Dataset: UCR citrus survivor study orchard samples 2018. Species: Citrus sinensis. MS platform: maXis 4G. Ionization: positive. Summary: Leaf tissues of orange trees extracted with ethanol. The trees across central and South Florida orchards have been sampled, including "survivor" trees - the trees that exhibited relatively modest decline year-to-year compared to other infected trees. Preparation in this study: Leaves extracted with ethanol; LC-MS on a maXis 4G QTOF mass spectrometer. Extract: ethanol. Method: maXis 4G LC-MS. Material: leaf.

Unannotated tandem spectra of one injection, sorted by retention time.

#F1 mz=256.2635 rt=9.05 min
# m/z (Th)|Relative
88.0746|3
168.0525|2
173.0589|3
189.0546|7
190.0048|3
201.0549|6
202.0870|3
203.0735|3
205.0496|10
213.0551|4
215.1123|2
217.0526|3
217.0852|3
227.0704|13
229.0483|51
241.0847|2
244.0743|4
256.2636|100

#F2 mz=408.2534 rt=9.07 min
# m/z (Th)|Relative
86.0223|6
121.0285|62
122.0336|4
146.0628|2
147.0695|3
152.0698|3
160.0459|3
161.1323|3
173.0942|11
181.0654|3
187.0749|94
188.0787|10
229.0815|3
246.1139|30
247.1159|7
251.0670|3
352.1562|5
408.2549|100

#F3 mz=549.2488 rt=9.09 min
# m/z (Th)|Relative
136.9336|2
252.1684|3
405.2056|4
406.2104|3
419.1805|2
419.2166|5
420.2307|5
421.2369|9
422.2491|2
433.2018|8
447.2209|3
448.2196|3
461.1969|5
493.2600|7
521.2544|18
522.2595|6
546.3624|2
549.2499|100

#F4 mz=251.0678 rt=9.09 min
# m/z (Th)|Relative
83.0509|14
178.0816|11
180.0802|28
182.0949|12
182.9674|13
189.1587|11
194.0946|17
195.0637|20
196.1070|27
200.0258|15
207.1036|18
210.1230|11
220.1103|45
223.9940|13
234.1252|100
235.1331|49
249.1764|11
251.0698|52

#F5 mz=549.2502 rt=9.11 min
# m/z (Th)|Relative
123.0387|9
164.9627|7
267.1612|6
293.1827|7
311.1878|16
329.2007|10
338.1024|10
420.2367|6
431.2362|5
433.2044|10
447.2230|8
475.2206|9
503.2559|10
513.3260|6
521.2516|8
546.3676|10
547.3627|13
549.2508|100

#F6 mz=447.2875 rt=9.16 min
# m/z (Th)|Relative
95.0879|25
98.9819|31
155.0095|53
181.0849|22
183.0424|71
285.0615|61
300.0875|55
301.0909|27
326.1033|23
334.1174|25
335.1288|24
336.1287|36
343.2210|100
344.2230|25
368.1453|23
404.1926|65
445.2947|42
445.3316|30

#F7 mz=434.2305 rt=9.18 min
# m/z (Th)|Relative
97.0299|5
132.0423|17
146.0596|27
161.1322|6
174.0509|9
183.0415|7
186.0544|31
242.1178|32
243.1167|5
264.1022|13
265.1057|6
308.1044|5
325.2238|4
366.1713|40
367.1730|11
417.3778|5
432.2883|8
434.2315|100

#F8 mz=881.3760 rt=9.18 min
# m/z (Th)|Relative
447.2159|11
487.2148|19
501.3580|16
547.2309|18
548.2360|10
575.2638|80
576.2731|24
577.2631|9
603.2607|10
607.2573|100
608.2619|40
609.2491|10
621.2703|16
627.2675|9
635.2831|63
636.2911|28
879.5352|14
881.3740|31

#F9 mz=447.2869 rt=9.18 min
# m/z (Th)|Relative
168.1065|4
181.0824|44
182.0836|5
182.9761|5
183.0409|18
229.0840|6
279.0637|4
320.1042|4
334.1168|26
335.1244|36
336.1259|29
337.1334|8
343.2251|41
344.2313|14
403.1884|28
404.1897|100
405.1905|12
445.2910|15

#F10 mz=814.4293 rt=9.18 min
# m/z (Th)|Relative
132.0445|4
174.0570|4
186.0562|10
229.0813|4
242.1167|11
264.0985|11
313.1448|5
335.1255|5
366.1685|30
367.1725|6
403.1919|18
431.3208|4
433.2929|12
434.2316|100
434.2944|5
435.2303|19
436.2426|5
437.1974|4

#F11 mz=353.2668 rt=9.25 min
# m/z (Th)|Relative
84.9581|8
101.0409|9
133.0911|8
161.1295|11
177.1632|8
224.0764|11
273.1235|9
284.0595|12
293.0656|10
307.1549|8
319.0087|9
325.1730|9
331.2979|13
335.2515|8
351.2228|9
351.2528|10
351.3054|10
353.2675|100

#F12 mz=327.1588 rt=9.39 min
# m/z (Th)|Relative
155.0855|6
171.0823|4
183.0792|8
211.0729|5
213.0561|6
225.0923|4
227.0703|5
239.0694|18
240.0684|5
241.0480|16
243.0676|4
253.0853|10
255.0653|8
259.0929|9
271.0941|26
285.1111|28
297.1108|14
327.1600|100

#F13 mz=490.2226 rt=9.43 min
# m/z (Th)|Relative
242.0426|3
267.0536|2
280.0600|4
281.0712|2
284.0558|4
292.0968|2
296.0838|2
298.0686|3
308.0605|2
310.0735|3
310.1073|12
311.1121|2
322.1080|2
324.0878|3
338.1020|8
340.1198|2
460.1762|2
490.2227|100

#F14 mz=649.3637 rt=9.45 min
# m/z (Th)|Relative
105.0331|41
106.0363|2
166.0500|2
254.1186|100
255.1218|20
256.1249|4
310.1104|3
338.0995|3
396.2531|9
403.1953|3
646.2974|6
647.2652|5
647.4662|4
649.3697|4

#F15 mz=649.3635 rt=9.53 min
# m/z (Th)|Relative
105.0324|35
106.0371|2
166.0506|3
254.1177|100
255.1211|17
325.2733|7
396.2547|5
397.2549|2
649.3695|3

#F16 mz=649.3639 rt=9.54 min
# m/z (Th)|Relative
105.0334|42
106.0358|4
161.1324|3
166.0493|5
254.1179|100
255.1212|23
325.2739|8
326.2780|2
396.2520|6
423.2400|2
647.4761|4
649.3644|4

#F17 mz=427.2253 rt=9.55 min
# m/z (Th)|Relative
81.0677|5
118.0260|5
141.0288|5
159.1138|5
179.1067|5
182.0705|4
200.1073|11
221.1137|4
225.8546|4
353.1569|5
405.1027|5
411.0357|4
423.1066|4
425.1711|5
425.2121|5
425.2796|11
425.3347|7
427.2243|100

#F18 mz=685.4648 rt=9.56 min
# m/z (Th)|Relative
121.0321|3
133.1020|3
147.1165|2
187.1477|2
201.1622|2
233.0844|4
315.1927|3
333.2044|8
335.2591|3
351.2155|4
389.2284|7
407.2418|4
427.2271|6
645.2966|3
682.4352|29
682.5062|30
683.4495|100
685.4637|93

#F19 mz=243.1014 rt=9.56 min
# m/z (Th)|Relative
131.0477|31
143.0492|6
159.0430|14
173.0591|6
174.0615|5
175.0408|10
181.2091|5
185.0598|5
187.0368|9
189.0544|68
190.0607|14
200.0831|5
201.0535|23
202.0539|5
210.0679|7
214.0685|5
215.0723|8
243.1043|100

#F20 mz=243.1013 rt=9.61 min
# m/z (Th)|Relative
125.0763|5
131.0482|23
132.0530|7
159.0440|22
171.0793|5
173.0602|12
175.0396|15
183.0802|5
187.0359|14
189.0551|69
190.0547|8
200.0761|5
201.0568|13
202.0538|5
203.0730|6
213.0545|12
215.0682|8
243.1028|100

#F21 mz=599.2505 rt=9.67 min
# m/z (Th)|Relative
119.0811|9
125.0567|8
133.1028|12
142.0784|7
171.1182|7
197.1333|8
221.1513|17
223.1575|8
425.1907|14
453.2301|13
454.2309|8
481.2220|20
482.2117|7
498.2270|13
499.2241|8
525.2213|12
597.3812|22
599.2495|100

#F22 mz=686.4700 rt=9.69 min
# m/z (Th)|Relative
315.1979|5
333.2031|9
335.2159|5
351.2148|13
389.2285|5
391.2405|8
427.2252|100
428.2294|26
429.2287|5
529.3934|5
645.3031|20
682.4454|5
683.3391|5
683.4423|31
683.5027|18
684.4552|15
684.5063|6
686.4709|61

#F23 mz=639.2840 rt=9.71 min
# m/z (Th)|Relative
407.2173|7
433.2010|8
451.2114|25
452.2174|11
465.2269|17
479.2410|7
493.2624|8
503.2346|8
521.2562|9
538.2556|21
539.2615|9
565.2483|9
566.2425|8
581.3652|9
622.2802|8
637.2938|10
637.3588|10
639.2833|100

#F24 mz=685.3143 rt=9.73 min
# m/z (Th)|Relative
255.1018|2
280.1250|2
281.0797|4
333.2043|9
335.2123|4
349.1700|2
373.2340|3
389.2324|4
405.2373|3
407.2466|3
427.2256|100
428.2296|21
429.2274|5
650.3128|2
681.4310|13
682.4359|25
683.3427|3
683.4498|48

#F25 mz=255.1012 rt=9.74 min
# m/z (Th)|Relative
97.9178|13
102.0460|9
121.1016|12
144.0861|13
171.0433|8
177.0564|10
187.0406|9
189.0515|13
190.0740|14
195.1366|13
198.0654|9
200.0416|10
201.0478|10
207.0103|14
212.1023|9
234.0448|18
239.0769|8
255.1030|100

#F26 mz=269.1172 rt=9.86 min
# m/z (Th)|Relative
102.0919|11
107.0834|7
125.0224|9
131.0485|25
132.0515|14
163.0716|9
170.1073|9
178.0804|8
179.0757|9
185.1321|8
187.0311|9
189.0546|65
203.0728|15
213.0521|13
221.1544|10
238.0975|11
267.1585|8
269.1183|100

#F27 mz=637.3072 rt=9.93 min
# m/z (Th)|Relative
121.0280|38
166.0505|30
175.0390|18
203.0695|31
254.1182|24
255.1246|16
313.2060|29
337.0251|40
356.1476|17
379.2591|14
381.2077|27
393.0914|22
396.2521|50
525.1734|15
581.2457|32
582.2422|18
635.2919|26
637.3051|100

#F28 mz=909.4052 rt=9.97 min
# m/z (Th)|Relative
229.0837|7
275.0829|7
487.2100|11
531.2639|7
547.2357|7
547.2674|8
548.2357|7
575.2695|96
576.2737|41
577.2662|11
578.2684|8
603.2692|9
621.2751|25
622.2714|15
635.2885|100
636.2917|37
637.2692|8
909.4171|16

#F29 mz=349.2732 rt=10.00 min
# m/z (Th)|Relative
81.0708|1
95.0846|1
109.1022|2
119.0864|1
123.0792|10
123.1198|1
133.0859|1
135.0818|1
165.1290|1
179.0720|1
179.1428|34
180.1441|5
293.2120|11
295.1410|1
321.2839|1
331.2607|4
347.2516|1
349.2748|100

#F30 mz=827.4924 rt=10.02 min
# m/z (Th)|Relative
145.0981|1
147.1147|1
257.1934|1
291.1966|2
313.2742|2
331.1861|5
335.2543|1
349.2367|2
519.2948|17
520.2919|2
521.3175|3
531.2346|2
549.2630|5
551.2760|2
605.2789|2
823.5783|1
824.9899|1
827.4921|100

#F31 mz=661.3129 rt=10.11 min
# m/z (Th)|Relative
105.0686|3
143.0103|2
265.0851|9
334.1703|2
351.1555|40
352.1631|9
353.1615|2
419.1749|6
419.2187|100
420.2231|26
421.2270|5
516.1588|3
536.5233|3
661.3160|72

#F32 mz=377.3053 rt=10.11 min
# m/z (Th)|Relative
123.0785|6
123.1187|10
131.0000|7
135.0766|5
166.9889|6
179.0675|6
179.1411|13
213.7981|6
222.1595|6
239.0638|5
257.0797|9
275.1991|5
313.1465|10
331.2601|7
335.1347|6
339.1831|7
355.1928|5
377.3068|100

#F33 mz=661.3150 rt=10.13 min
# m/z (Th)|Relative
265.0837|11
351.1581|37
352.1632|10
366.2833|4
387.1958|5
403.1926|5
417.2071|5
419.2209|83
420.2241|21
437.1553|4
489.1607|5
490.1659|6
491.1532|7
589.1860|6
644.4755|4
659.2899|7
659.4688|7
661.3121|100

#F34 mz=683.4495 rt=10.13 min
# m/z (Th)|Relative
189.0559|3
313.1792|8
314.1759|4
317.2060|4
331.1916|8
332.1892|8
349.1976|17
350.2028|3
351.2092|7
387.2107|6
554.2977|3
641.3003|5
663.4211|7
664.4265|3
680.4246|6
681.2936|9
681.4368|83
683.4484|100

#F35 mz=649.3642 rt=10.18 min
# m/z (Th)|Relative
105.0328|33
106.0377|2
166.0509|3
254.1179|100
255.1196|17
396.2537|4
649.3732|5

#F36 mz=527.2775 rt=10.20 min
# m/z (Th)|Relative
161.1329|16
189.0511|5
190.0564|2
243.0997|2
265.0811|6
267.0962|3
269.1815|3
281.0842|4
313.2756|6
357.2321|3
365.1356|16
366.1370|7
425.2059|25
426.2159|7
507.4053|3
525.2978|3
525.3779|4
527.2763|100

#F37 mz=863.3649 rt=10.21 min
# m/z (Th)|Relative
213.0551|23
447.2159|10
459.2201|7
475.2146|20
476.2144|8
487.2155|9
535.2291|12
575.2667|100
576.2661|33
577.2747|14
603.2582|18
604.2617|10
635.2873|75
636.2923|46
637.2971|16
831.3372|19
832.3363|7
863.3639|88

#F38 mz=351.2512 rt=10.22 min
# m/z (Th)|Relative
105.0692|3
109.0975|4
165.1228|4
179.1423|37
180.1502|5
193.1573|4
217.1584|4
277.0872|4
293.2077|8
294.2047|4
305.2135|4
331.2627|5
331.3034|6
349.0565|4
349.1381|34
349.2006|5
349.2737|100
351.2532|24

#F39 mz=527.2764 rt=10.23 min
# m/z (Th)|Relative
81.0682|1
119.0841|3
131.0490|1
133.0988|1
159.1157|1
161.1305|10
189.0510|3
195.0970|1
251.1305|1
265.0812|3
267.0939|1
365.1350|15
366.1415|2
425.2052|19
426.2102|7
525.2243|2
525.2628|2
527.2763|100

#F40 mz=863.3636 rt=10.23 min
# m/z (Th)|Relative
213.0547|17
448.2209|7
475.2135|24
476.2136|7
487.2131|9
535.2332|14
547.2390|7
575.2653|81
576.2670|41
577.2734|8
603.2555|19
605.2667|7
635.2869|67
636.2937|41
637.2939|13
831.3321|16
832.3408|12
863.3625|100

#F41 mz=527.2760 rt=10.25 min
# m/z (Th)|Relative
95.0456|9
185.1318|7
189.0601|7
203.0697|8
250.1146|6
293.1822|7
295.1766|7
327.6946|6
342.2992|6
350.7137|7
365.1375|7
425.2050|25
491.4651|7
524.3667|14
525.2966|6
525.3517|14
525.3879|8
527.2764|100

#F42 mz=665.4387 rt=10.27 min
# m/z (Th)|Relative
315.1932|12
316.1944|2
371.2196|4
372.2186|2
373.2367|3
486.2054|1
487.2139|2
499.2114|2
517.2265|2
573.2492|13
574.2524|5
575.2578|3
601.2466|2
602.2433|1
647.2867|19
648.2877|9
649.2982|2
665.4389|100

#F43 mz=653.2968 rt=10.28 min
# m/z (Th)|Relative
109.0642|8
117.0367|13
405.2141|11
435.2137|12
447.1930|10
492.2134|13
503.2394|23
506.2289|9
521.2558|21
522.2617|13
565.2444|96
566.2484|21
594.1719|11
605.2704|11
606.2886|9
650.4828|11
651.3187|63
653.2982|100

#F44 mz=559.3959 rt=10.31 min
# m/z (Th)|Relative
85.0280|4
97.0621|5
107.0910|6
159.1169|4
160.9808|4
197.0783|8
199.1354|5
231.9249|5
255.1286|5
258.1078|4
309.2090|5
314.2757|4
332.3055|7
465.3719|4
556.5275|9
557.2998|12
557.3854|6
559.3957|100

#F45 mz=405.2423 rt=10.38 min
# m/z (Th)|Relative
177.0561|1
197.0588|3
203.0699|2
211.0739|4
212.0820|1
213.0518|2
213.0869|3
227.0701|4
243.1005|43
244.1042|6
334.1146|1
335.1273|2
343.1642|1
345.2333|1
373.2175|3
403.2298|1
403.3172|1
405.2427|100

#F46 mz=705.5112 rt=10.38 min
# m/z (Th)|Relative
133.1073|2
139.1125|3
159.0395|2
217.0902|2
243.1021|2
263.2368|2
281.0823|2
282.0834|2
307.2778|2
332.1644|2
349.1403|2
397.0880|3
405.2358|2
576.5060|4
577.5110|2
703.2926|2
703.4697|3
705.5114|100

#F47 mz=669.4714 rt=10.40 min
# m/z (Th)|Relative
265.0826|4
299.2030|3
317.2096|10
319.2216|9
333.2406|3
349.1393|7
373.2314|7
375.2545|8
507.1807|6
509.1706|3
565.3288|3
566.2892|3
666.4376|8
667.3107|7
667.3534|7
667.4378|6
667.4794|5
669.4701|100

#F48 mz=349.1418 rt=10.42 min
# m/z (Th)|Relative
104.0725|4
137.0939|7
163.1108|5
163.9879|6
191.0682|4
196.0718|5
197.0316|6
199.2058|6
200.0505|7
204.0292|7
227.0738|5
245.0895|5
286.1058|4
341.1876|6
345.1190|6
345.2354|4
347.2853|5
349.1445|100

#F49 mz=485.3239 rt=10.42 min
# m/z (Th)|Relative
125.0569|4
142.0468|2
176.1215|3
185.9958|3
189.0546|5
215.0660|2
229.0471|3
230.1526|4
259.0950|8
260.0989|3
263.2371|2
329.2065|2
376.1167|3
377.7312|3
482.3561|5
483.2525|9
483.3649|6
485.3257|100

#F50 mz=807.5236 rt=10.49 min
# m/z (Th)|Relative
97.0274|4
107.0839|5
169.0964|4
313.2711|5
315.1958|4
333.2031|3
335.2546|7
497.3069|8
498.3027|4
519.2893|9
520.3121|4
533.2674|4
551.2775|15
552.2887|6
577.2861|7
627.4518|4
721.4552|3
807.5227|100

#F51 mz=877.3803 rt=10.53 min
# m/z (Th)|Relative
213.0544|24
447.2211|11
475.2120|20
476.2202|11
487.2099|18
547.2670|9
549.2547|11
575.2640|89
576.2689|47
577.2709|9
603.2562|24
604.2647|9
649.3040|78
650.3058|31
651.3106|9
831.3493|15
832.3397|9
877.3835|100

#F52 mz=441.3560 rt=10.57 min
# m/z (Th)|Relative
121.1001|1
133.1021|1
137.1321|1
175.1463|1
177.1646|1
203.1764|1
237.1129|1
425.3683|1
439.2506|15
439.3588|1
441.3560|100

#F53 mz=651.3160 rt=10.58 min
# m/z (Th)|Relative
277.1819|16
314.1054|21
345.1528|17
351.2104|17
370.1631|82
371.1666|16
474.2039|18
475.2127|33
476.2173|23
519.2371|18
547.2355|16
549.2394|21
575.2672|34
577.2802|18
611.4223|16
613.4390|18
649.3022|100
651.3194|60

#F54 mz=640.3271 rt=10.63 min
# m/z (Th)|Relative
121.0284|17
121.1021|5
150.0548|7
151.0621|10
161.1301|7
163.1464|7
166.0502|89
167.0528|8
175.0382|15
187.0402|5
203.0697|39
204.0750|6
234.1089|5
328.1930|8
329.1905|5
396.2543|100
397.2521|29
640.3295|64

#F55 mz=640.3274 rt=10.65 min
# m/z (Th)|Relative
109.0620|8
121.0318|9
147.1150|10
150.0553|11
163.1478|14
166.0493|100
175.0389|15
187.0384|8
203.0698|76
234.1149|12
291.1961|10
328.1875|10
335.2562|11
365.2334|9
396.2551|91
397.2561|24
398.2621|9
640.3273|61

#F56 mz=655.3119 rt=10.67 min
# m/z (Th)|Relative
409.2014|7
422.2365|5
423.2197|7
439.2106|6
448.2179|6
511.2614|9
513.2839|6
566.2870|6
578.2689|5
611.3306|9
612.3184|6
613.3018|48
614.3090|14
651.3148|7
652.3141|32
653.2896|11
653.4388|10
655.3148|100

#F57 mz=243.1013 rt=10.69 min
# m/z (Th)|Relative
131.0486|57
132.0530|9
147.0436|10
172.0869|7
175.0358|29
177.0567|8
185.0605|20
187.0410|13
189.0550|97
190.0567|9
197.0625|10
201.0549|33
210.0732|7
213.0521|13
215.0707|8
227.0728|7
228.0776|12
243.1036|100

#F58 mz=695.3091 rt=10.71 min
# m/z (Th)|Relative
237.1396|19
267.1508|17
368.1810|16
396.2626|26
421.2748|17
465.3757|17
488.2336|16
563.2799|16
573.4961|71
575.2711|18
589.2375|17
608.3000|35
649.2994|43
650.3277|16
651.2924|19
691.5214|33
692.5244|22
695.3089|100

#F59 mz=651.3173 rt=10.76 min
# m/z (Th)|Relative
407.2220|26
421.2349|15
422.2409|25
461.1976|21
476.2182|29
522.4227|25
535.2737|19
548.2320|16
559.2710|25
575.2659|45
576.2708|20
578.2891|70
579.2924|39
605.2735|24
607.3221|28
608.3303|26
649.3018|76
651.3145|100

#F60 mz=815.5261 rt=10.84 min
# m/z (Th)|Relative
121.1011|2
243.0832|2
519.2960|10
520.2947|4
521.3036|7
535.2852|16
536.2925|2
537.2928|3
813.5134|100
815.5269|53
